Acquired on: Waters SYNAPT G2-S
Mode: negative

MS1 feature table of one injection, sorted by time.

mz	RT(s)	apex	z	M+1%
299.161	389	8.9e3	-	-
301.141	389	7.8e3	-	-
276.019	389	6.2e3	-	-
521.132	389	6.1e3	1	24
298.094	389	5.3e3	-	-
367.024	389	4.3e3	-	-
351.131	389	3.6e3	-	-
594.292	389	3.4e3	-	-
167.071	390	2.9e4	1	11
259.076	390	2.8e4	1	11
633.170	390	1.1e4	1	25
324.024	390	8.4e3	-	-
521.103	390	7.0e3	-	-
130.033	390	6.2e3	-	-
324.113	390	6.2e3	-	-
504.061	390	6.0e3	-	-
551.135	390	3.6e3	-	-
494.069	390	3.4e3	-	-
234.992	391	2.0e4	-	-
254.013	391	1.0e4	-	-
445.079	391	7.4e3	-	-
553.131	391	6.1e3	1	28
325.109	391	5.9e3	-	-
329.031	391	5.9e3	-	-
519.131	391	5.8e3	-	-
253.119	391	5.7e3	-	-
483.053	391	5.5e3	-	-
123.044	391	4.7e3	-	-
268.119	391	4.4e3	-	-
542.079	391	3.4e3	-	-
276.055	392	2.8e4	1	12
373.112	392	2.3e4	-	-
248.060	392	2.0e4	1	12
410.054	392	1.7e4	-	-
234.080	392	1.6e4	-	-
115.039	392	1.6e4	-	-
430.232	392	1.2e4	-	-
365.102	392	1.1e4	-	-
480.006	392	1.1e4	1	25
409.117	392	9.9e3	1	13
157.050	392	9.7e3	-	-
113.060	392	9.2e3	-	-
450.109	392	8.6e3	1	22
300.073	392	7.4e3	-	-
162.022	392	6.5e3	-	-
295.011	392	6.4e3	-	-
443.065	392	6.1e3	-	-
429.086	392	5.8e3	-	-
270.042	392	5.7e3	-	-
446.112	392	5.6e3	-	-
513.016	392	5.4e3	-	-
416.043	392	5.3e3	-	-
131.071	392	5.2e3	-	-
235.101	392	4.5e3	-	-
662.188	392	4.4e3	-	-
643.243	392	4.3e3	-	-
432.132	392	4.2e3	-	-
332.046	392	3.4e3	-	-
642.096	392	3.4e3	-	-
439.140	393	7.4e3	-	-
328.061	393	7.3e3	1	30
405.142	393	5.4e3	-	-
444.146	393	5.0e3	-	-
593.107	393	4.6e3	-	-
287.125	394	1.7e4	-	-
676.164	394	1.3e4	1	34
369.083	394	9.6e3	-	-
441.085	394	7.5e3	-	-
325.094	394	6.8e3	-	-
188.035	394	6.7e3	-	-
799.267	394	6.1e3	1	37
242.997	394	5.5e3	-	-
529.010	394	5.1e3	-	-
646.152	394	5.0e3	-	-
333.119	394	4.6e3	-	-
652.127	394	3.9e3	-	-
658.189	395	2.1e4	1	33
209.049	395	1.5e4	-	-
187.006	395	1.2e4	-	-
167.037	395	1.0e4	-	-
166.087	395	1.0e4	-	-
511.037	395	9.8e3	-	-
321.065	395	8.7e3	1	18
434.125	395	6.6e3	-	-
531.167	395	6.5e3	-	-
481.037	395	6.5e3	-	-
468.128	395	6.4e3	-	-
624.139	395	5.6e3	-	-
523.119	395	5.5e3	-	-
465.989	395	5.0e3	-	-
290.069	395	3.8e3	-	-
512.067	396	1.7e4	-	-
362.983	396	1.6e4	1	12
264.055	396	1.4e4	1	17
626.157	396	1.1e4	-	-
344.100	396	9.9e3	1	25
258.992	396	9.2e3	1	11
267.091	396	7.8e3	-	-
285.146	396	7.6e3	-	-
113.023	396	7.3e3	-	-
264.984	396	7.1e3	-	-
514.995	396	7.0e3	-	-
744.051	396	6.5e3	-	-
428.029	396	6.4e3	-	-
793.057	396	6.4e3	-	-
530.041	396	6.4e3	-	-
184.097	396	6.2e3	-	-
567.108	396	5.6e3	1	39
340.998	396	5.5e3	-	-
291.054	396	4.9e3	-	-
508.073	396	4.1e3	-	-
537.099	396	3.9e3	-	-
762.025	396	3.7e3	-	-
362.092	396	3.5e3	-	-
543.005	396	3.5e3	-	-
639.148	397	1.6e4	1	31
221.012	397	1.6e4	-	-
217.018	397	1.1e4	-	-
447.024	397	1.1e4	-	-
543.072	397	1.1e4	1	32
675.107	397	9.9e3	-	-
472.160	397	9.7e3	-	-
545.127	397	9.4e3	-	-
175.024	397	8.5e3	-	-
592.077	397	5.7e3	-	-
784.352	397	5.5e3	-	-
317.082	397	5.1e3	-	-
366.124	397	5.0e3	-	-
549.013	397	4.3e3	-	-
608.137	397	3.9e3	-	-
218.996	397	3.9e3	-	-
330.060	397	3.3e3	-	-
704.171	397	3.3e3	-	-
693.081	398	1.7e4	1	30
297.146	398	1.2e4	-	-
137.060	398	1.1e4	-	-
329.124	398	8.7e3	-	-
563.101	398	8.1e3	-	-
327.156	398	7.4e3	-	-
573.125	398	7.4e3	-	-
638.173	398	7.1e3	-	-
380.957	398	7.0e3	-	-
514.094	398	5.3e3	-	-
777.151	398	3.5e3	-	-
780.000	398	3.2e3	-	-
182.046	399	2.0e4	1	10
437.077	399	1.9e4	1	20
282.989	399	1.8e4	-	-
451.056	399	1.0e4	1	26
180.042	399	9.4e3	-	-
513.052	399	9.4e3	1	29
413.092	399	9.0e3	1	28
559.022	399	8.7e3	-	-
644.076	399	8.4e3	1	32
542.095	399	6.8e3	-	-
131.071	399	6.2e3	-	-
727.142	399	6.2e3	1	72
578.098	399	5.4e3	-	-
560.979	399	4.0e3	-	-
501.017	399	4.0e3	-	-
427.054	399	3.7e3	-	-
511.974	399	3.3e3	-	-
679.101	400	8.9e3	1	40
335.135	400	6.4e3	1	18
577.117	400	6.1e3	-	-
366.978	400	4.4e3	-	-
457.147	400	4.3e3	-	-
200.092	400	3.3e3	-	-
345.113	400	3.3e3	-	-
387.141	401	2.4e4	1	18
615.097	401	1.9e4	1	21
379.034	401	1.1e4	1	14
484.019	401	7.3e3	-	-
148.042	401	5.0e3	-	-
259.028	401	4.3e3	-	-
559.078	401	3.8e3	-	-
512.079	401	3.5e3	-	-
423.097	402	1.9e4	1	20
457.119	402	1.6e4	1	25
597.122	402	1.5e4	1	28
230.024	402	1.3e4	-	-
451.049	402	1.1e4	-	-
410.150	402	1.1e4	-	-
324.073	402	1.1e4	1	18
267.135	402	1.1e4	-	-
233.085	402	1.1e4	-	-
409.118	402	1.0e4	-	-
480.041	402	9.1e3	-	-
317.034	402	8.6e3	-	-
599.136	402	8.4e3	-	-
707.167	402	8.2e3	-	-
287.107	402	6.0e3	-	-
565.158	402	5.8e3	-	-
408.145	402	5.8e3	-	-
193.051	402	5.6e3	-	-
243.080	402	5.3e3	-	-
411.128	402	5.1e3	-	-
263.101	402	4.9e3	-	-
515.067	402	4.6e3	-	-
225.124	402	4.4e3	-	-
